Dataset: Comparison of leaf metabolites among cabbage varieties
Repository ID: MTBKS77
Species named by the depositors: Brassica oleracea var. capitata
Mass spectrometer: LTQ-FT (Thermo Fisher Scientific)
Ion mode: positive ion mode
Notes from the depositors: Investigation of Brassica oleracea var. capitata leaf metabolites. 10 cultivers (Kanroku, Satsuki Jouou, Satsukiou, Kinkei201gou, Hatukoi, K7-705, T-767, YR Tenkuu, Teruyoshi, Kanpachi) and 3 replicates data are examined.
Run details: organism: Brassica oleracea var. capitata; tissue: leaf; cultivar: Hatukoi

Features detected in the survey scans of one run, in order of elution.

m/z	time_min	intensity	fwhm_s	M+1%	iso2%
710.470	40.27	1.1e4	25	-	-
694.452	40.27	1.1e4	42	-	-
596.475	40.27	9.3e3	27	-	-
341.251	40.27	8.7e3	41	-	-
266.232	40.30	3.0e4	6	-	-
707.449	40.30	1.5e4	21	-	-
343.266	40.30	1.5e4	36	-	-
1102.620	40.30	1.1e4	35	-	-
391.284	40.30	9.8e3	14	-	-
711.513	40.30	9.1e3	16	-	-
612.289	40.30	7.9e3	11	-	-
309.997	40.33	2.0e4	43	-	-
198.185	40.33	1.1e4	22	-	-
610.296	40.37	1.4e4	13	-	-
1119.768	40.37	1.2e4	26	-	-
1102.772	40.37	7.8e3	18	-	-
308.000	40.40	2.6e4	56	-	-
850.496	40.40	9.7e3	28	-	-
709.496	40.43	1.9e4	57	-	-
249.206	40.43	1.5e4	30	-	-
338.334	40.43	1.1e4	46	-	-
1023.486	40.46	5.1e4	14	77	26
266.232	40.46	3.8e4	14	-	-
253.086	40.46	3.0e4	47	-	-
794.236	40.46	2.9e4	14	-	-
649.385	40.49	5.6e4	12	41	-
415.208	40.49	4.6e4	16	-	-
711.483	40.49	1.8e4	14	50	-
792.198	40.49	1.6e4	14	-	-
437.193	40.49	1.2e4	8	-	-
792.222	40.49	1.2e4	9	-	-
223.477	40.49	1.1e4	22	-	-
779.501	40.49	8.0e3	16	-	-
446.253	40.51	4.3e4	12	-	-
432.245	40.51	2.4e4	16	39	-
463.130	40.51	1.8e4	61	-	-
460.269	40.51	1.7e4	12	-	-
532.271	40.51	1.4e4	10	-	-
299.149	40.51	1.3e4	7	-	-
685.466	40.51	1.2e4	22	-	-
791.229	40.51	9.5e3	14	-	-
1495.823	40.54	1.5e4	61	-	-
1017.515	40.54	1.4e4	10	-	-
515.321	40.54	1.2e4	13	-	-
532.299	40.54	1.2e4	12	-	-
1125.603	40.54	9.0e3	28	-	-
713.503	40.57	1.5e4	51	-	-
710.470	40.57	1.1e4	28	-	-
338.334	40.57	1.0e4	72	-	-
1139.568	40.57	9.3e3	39	-	-
835.535	40.60	4.5e4	466	-	-
339.345	40.60	2.6e4	15	-	-
249.206	40.60	1.7e4	27	-	-
1153.153	40.60	7.8e3	24	-	-
266.232	40.63	2.9e4	8	-	-
726.524	40.63	9.9e3	15	-	-
609.238	40.67	1.3e4	109	-	-
1101.768	40.67	1.1e4	161	-	-
540.622	40.67	9.9e3	39	-	-
685.506	40.67	8.5e3	20	-	-
640.286	40.70	1.3e4	15	-	-
853.564	40.70	1.3e4	12	-	-
714.507	40.70	9.9e3	17	-	-
608.267	40.70	8.4e3	12	-	-
381.035	40.73	3.7e4	47	-	-
1101.617	40.73	1.7e4	74	-	-
810.939	40.73	1.2e4	62	57	-
311.994	40.76	8.2e3	25	-	-
612.290	40.80	9.7e3	33	-	-
559.339	40.83	1.0e4	12	-	-
379.047	40.83	9.9e3	48	-	-
376.021	40.83	9.4e3	40	-	-
235.185	40.83	9.2e3	97	-	-
852.545	40.86	1.0e4	10	-	-
834.504	40.86	9.3e3	45	-	-
1293.757	40.86	9.1e3	31	-	-
724.458	40.89	1.1e4	39	-	-
1124.755	40.89	1.0e4	59	-	-
818.362	40.89	8.4e3	13	-	-
708.484	40.89	8.0e3	23	-	-
835.489	40.89	7.7e3	57	-	-
599.409	40.92	3.6e4	10	45	-
700.500	40.92	1.1e4	17	-	-
811.900	40.92	8.9e3	19	-	-
711.483	40.96	2.1e4	8	-	-
836.520	40.96	1.2e4	12	-	-
359.261	40.96	9.3e3	36	-	-
686.453	40.96	9.3e3	36	-	-
712.464	40.96	8.4e3	46	-	-
1118.793	40.96	8.2e3	44	-	-
389.112	40.99	1.1e4	29	-	-
1134.748	40.99	1.0e4	76	-	-
812.421	40.99	1.0e4	29	-	-
381.035	41.02	4.2e4	21	16	-
339.345	41.02	2.5e4	61	-	-
711.512	41.02	9.2e3	42	-	-
852.561	41.05	2.0e4	106	-	-
1101.634	41.05	1.3e4	13	-	-
833.542	41.05	8.3e3	13	-	-
1140.573	41.05	7.7e3	15	-	-
551.351	41.08	3.5e4	38	-	-
1123.717	41.08	2.0e4	113	-	-
377.046	41.08	1.2e4	58	-	-
378.018	41.08	8.0e3	11	-	-
759.573	41.15	8.7e3	29	-	-
1124.722	41.18	1.3e4	21	-	-
309.997	41.21	2.4e4	17	-	-
253.086	41.21	2.4e4	17	-	-
709.496	41.21	1.9e4	31	-	-
249.206	41.21	1.6e4	17	-	-
628.195	41.21	1.5e4	83	-	-
376.022	41.21	1.4e4	56	-	-
852.545	41.21	9.1e3	17	-	-
1320.774	41.24	8.6e3	17	-	-
381.035	41.27	3.8e4	11	-	-
811.441	41.27	8.3e3	27	-	-
1120.658	41.27	7.8e3	17	-	-
708.436	41.31	1.0e4	25	-	-
859.535	41.31	9.3e3	21	-	-
266.232	41.34	4.3e4	15	-	-
249.206	41.34	1.3e4	10	-	-
1219.780	41.34	1.1e4	71	-	-
1315.739	41.37	1.1e4	31	-	-
1119.798	41.37	9.4e3	102	-	-
376.288	41.40	1.3e4	67	-	-
591.497	41.43	8.2e3	29	-	-
610.306	41.43	8.2e3	48	-	-
810.341	41.43	8.1e3	37	-	-
811.920	41.47	3.3e4	153	-	-
605.381	41.47	1.5e4	32	-	-
712.488	41.50	1.4e4	42	-	-
1118.793	41.50	9.4e3	25	-	-
540.928	41.50	9.3e3	40	-	-
758.497	41.50	9.0e3	19	-	-
1317.753	41.53	1.3e4	75	-	-
714.507	41.53	1.2e4	11	-	-
315.093	41.56	1.5e4	57	-	-
1101.633	41.56	1.3e4	36	60	-
726.472	41.56	1.2e4	57	-	-
710.500	41.56	1.1e4	21	-	-
224.186	41.56	1.0e4	83	-	-
810.956	41.59	9.1e3	15	-	-
198.185	41.59	7.9e3	43	-	-
541.281	41.62	3.5e4	119	-	-
861.549	41.62	1.5e4	35	-	-
223.476	41.62	1.2e4	30	-	-
659.465	41.62	1.2e4	9	-	-
1118.763	41.66	1.7e4	31	77	-
545.944	41.66	1.7e4	30	-	-
389.112	41.66	1.2e4	33	-	-
1139.573	41.66	8.8e3	15	-	-
836.521	41.66	8.4e3	19	-	-
266.232	41.69	4.0e4	24	-	-
378.018	41.69	1.2e4	52	-	-
726.479	41.69	8.2e3	21	-	-
724.509	41.69	8.1e3	21	-	-
311.995	41.69	8.1e3	26	-	-
758.570	41.72	1.8e4	62	-	-
341.251	41.72	1.5e4	50	-	-
541.613	41.72	1.1e4	20	-	-
812.420	41.72	1.0e4	33	-	-
235.186	41.72	9.5e3	9	-	-
700.500	41.72	8.0e3	15	-	-
728.485	41.72	7.7e3	13	-	-
697.481	41.75	2.0e4	26	-	-
1104.706	41.75	1.4e4	66	-	-
685.466	41.75	1.1e4	13	-	-
711.513	41.75	1.1e4	17	-	-
725.475	41.75	8.2e3	20	-	-
308.000	41.78	2.9e4	45	-	-
253.086	41.78	1.8e4	24	-	-
376.022	41.78	1.4e4	20	-	-
710.515	41.78	8.3e3	9	-	-
358.368	41.81	1.8e4	22	-	-
1315.740	41.81	1.1e4	47	-	-
836.538	41.84	2.9e4	172	-	-
778.558	41.84	1.7e4	55	-	-
694.452	41.84	1.5e4	47	-	-
249.206	41.90	1.6e4	90	-	-
339.345	41.90	1.4e4	14	-	-
673.480	41.90	1.3e4	27	-	-
327.271	41.93	2.3e4	9	-	-
1293.754	41.93	1.6e4	29	-	-
859.534	41.93	1.2e4	39	-	-
853.564	41.93	1.1e4	24	-	-
546.279	41.93	9.9e3	20	-	-
711.513	41.96	9.6e3	9	-	-
778.499	41.99	2.8e4	123	-	-
710.470	41.99	1.3e4	65	-	-
353.724	41.99	1.2e4	11	-	-
745.465	41.99	1.1e4	68	-	-
824.544	41.99	9.2e3	14	-	-
359.261	41.99	8.2e3	27	-	-
382.029	42.02	3.0e4	35	-	-
726.326	42.02	1.8e4	36	-	-
223.472	42.02	1.7e4	33	-	-
575.503	42.02	1.5e4	151	-	-
779.528	42.02	1.5e4	27	-	-
540.622	42.02	1.1e4	44	-	-
1142.661	42.02	9.1e3	37	-	-
